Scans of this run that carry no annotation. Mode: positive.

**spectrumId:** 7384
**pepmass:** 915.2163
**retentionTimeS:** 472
m/z	Intensität (%)
184.0756	3
308.1010	100
712.1263	63
$$$$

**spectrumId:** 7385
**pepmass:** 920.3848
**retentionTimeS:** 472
m/z	Intensität (%)
70.0667	4
86.1002	4
136.0770	4
168.0702	9
184.0813	7
190.0824	4
204.0962	7
298.1209	9
308.1010	11
321.1274	4
357.1620	14
366.1526	7
393.1816	13
528.2067	32
546.2225	4
613.1924	4
712.1301	9
731.3207	7
736.4108	4
758.3367	12
902.4083	4
906.0765	4
909.3198	4
915.2115	4
915.4879	4
915.6325	7
917.5940	4
920.3888	100
$$$$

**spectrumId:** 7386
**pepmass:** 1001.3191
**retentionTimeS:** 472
m/z	Intensität (%)
70.0644	26
182.8003	26
187.1160	26
203.1136	26
361.9882	13
364.3129	13
367.1537	39
368.4339	13
372.7274	13
389.1458	39
393.1788	13
398.1548	13
399.1930	13
401.2285	26
402.2144	13
405.3405	13
407.1393	13
528.2196	26
545.7890	26
613.1890	39
649.3571	39
662.3243	26
824.0621	26
915.4794	26
920.0051	26
920.3760	66
967.7679	26
1001.3068	100
$$$$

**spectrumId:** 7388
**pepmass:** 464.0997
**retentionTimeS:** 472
m/z	Intensität (%)
136.0655	3
162.0847	5
206.0867	3
234.0789	5
252.0847	100
343.0443	3
366.1149	3
$$$$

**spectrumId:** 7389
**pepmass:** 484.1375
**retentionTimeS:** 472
m/z	Intensität (%)
55.0083	9
85.0355	9
113.0015	9
114.0316	9
129.0757	9
130.0515	35
131.0471	9
143.0461	9
145.0635	17
153.0672	9
177.0378	52
179.0536	35
184.0756	9
192.0541	9
199.0819	35
209.0163	26
211.0245	35
231.0527	86
235.0281	58
240.8072	9
252.0892	43
262.0391	17
288.0642	9
298.0723	9
308.0984	9
355.0880	100
409.1010	35
421.1210	17
$$$$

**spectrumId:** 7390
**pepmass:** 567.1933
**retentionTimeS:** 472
m/z	Intensität (%)
84.0431	5
130.0547	9
131.0455	14
136.0605	5
162.0274	5
167.8735	5
177.0396	9
179.0536	59
184.0851	5
186.0486	5
199.0759	5
215.0490	9
233.0694	18
235.0367	5
243.0762	5
244.3004	5
257.0851	5
260.1067	9
288.0403	5
290.0928	5
292.0638	5
299.3062	5
306.0839	5
308.0984	100
324.7692	5
325.9454	5
355.0800	9
549.1890	9
$$$$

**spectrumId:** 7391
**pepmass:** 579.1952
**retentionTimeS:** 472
m/z	Intensität (%)
72.0784	50
129.0677	50
136.0589	25
140.8260	25
161.9952	25
177.0340	25
179.0499	50
184.0813	50
191.0543	25
201.0319	25
203.0595	25
218.1930	25
229.0320	75
229.1767	25
231.0527	75
242.2596	25
247.0406	25
247.9449	25
260.1022	25
261.9777	25
277.7489	25
304.0784	100
308.1107	50
375.1187	50
432.1281	50
450.1386	100
504.1524	50
561.1794	75
$$$$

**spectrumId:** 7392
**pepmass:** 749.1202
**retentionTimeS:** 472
m/z	Intensität (%)
87.0351	3
182.0581	3
184.0717	3
234.0918	3
272.8963	3
277.3041	3
304.0661	6
313.1637	3
334.1640	3
419.8846	3
445.6861	3
450.1326	3
479.1319	3
504.1398	3
516.8152	3
522.0649	3
522.2576	3
536.0714	3
552.0845	3
553.0491	3
576.1191	3
579.2470	3
599.0206	3
633.1255	3
635.6033	3
638.5546	3
651.1272	100
653.3273	3
$$$$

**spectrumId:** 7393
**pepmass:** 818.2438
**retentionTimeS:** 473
m/z	Intensität (%)
86.0989	5
104.1137	3
146.9927	3
183.0721	3
184.0794	21
206.0584	25
217.0548	3
309.2910	3
331.1701	5
359.1940	3
392.1845	3
406.8442	3
415.7165	3
428.0797	3
429.2203	5
430.2225	5
431.2171	3
439.8339	3
451.9892	3
479.2857	3
506.1202	3
533.2604	3
539.1181	3
635.1746	10
651.1379	13
689.1930	5
720.3215	5
818.2506	100
$$$$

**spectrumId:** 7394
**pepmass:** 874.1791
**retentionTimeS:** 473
m/z	Intensität (%)
86.1015	16
184.0756	23
206.0604	16
229.1192	16
231.8780	8
244.0083	8
257.8090	8
262.0664	8
294.1498	8
308.0959	31
330.3956	8
331.3978	8
344.4096	8
356.1083	8
367.1644	8
368.1722	8
386.0385	8
390.0555	8
393.2010	8
440.3528	8
445.1848	8
539.1507	16
635.1817	16
712.1299	100
733.8843	16
818.2506	47
838.2059	16
856.2454	23
$$$$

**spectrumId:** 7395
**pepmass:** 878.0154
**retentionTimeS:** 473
m/z	Intensität (%)
44.0524	25
72.0892	25
86.0963	75
184.0756	50
321.2659	25
352.1677	25
355.1012	25
357.1194	25
367.1428	25
373.1914	25
520.2779	50
524.2991	25
530.3275	25
554.2859	25
633.3801	50
633.5040	25
634.2718	25
635.1959	25
675.4598	25
712.1261	50
717.9096	75
718.4293	50
718.9191	50
746.4595	100
839.5125	50
842.1777	50
854.5478	50
874.2026	50
$$$$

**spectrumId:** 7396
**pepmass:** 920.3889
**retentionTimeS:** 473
m/z	Intensität (%)
70.0632	13
204.0942	13
210.1557	6
219.9319	6
234.1176	6
298.1160	13
357.1619	19
366.1579	6
375.1623	6
384.1659	6
393.1759	19
460.1707	6
484.1376	13
508.3010	6
528.2097	53
546.2092	13
613.1714	13
614.1984	13
650.5643	6
661.9878	6
710.3608	6
740.3975	13
758.3287	26
820.8899	13
839.6794	13
861.9958	13
902.3574	13
920.3970	100
$$$$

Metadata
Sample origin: Homo sapiens
Instrument: ABI Sciex 6600 TripleTOF
Material: breast cancer cells
Genotype: wild type
Strain: MCF-7
Run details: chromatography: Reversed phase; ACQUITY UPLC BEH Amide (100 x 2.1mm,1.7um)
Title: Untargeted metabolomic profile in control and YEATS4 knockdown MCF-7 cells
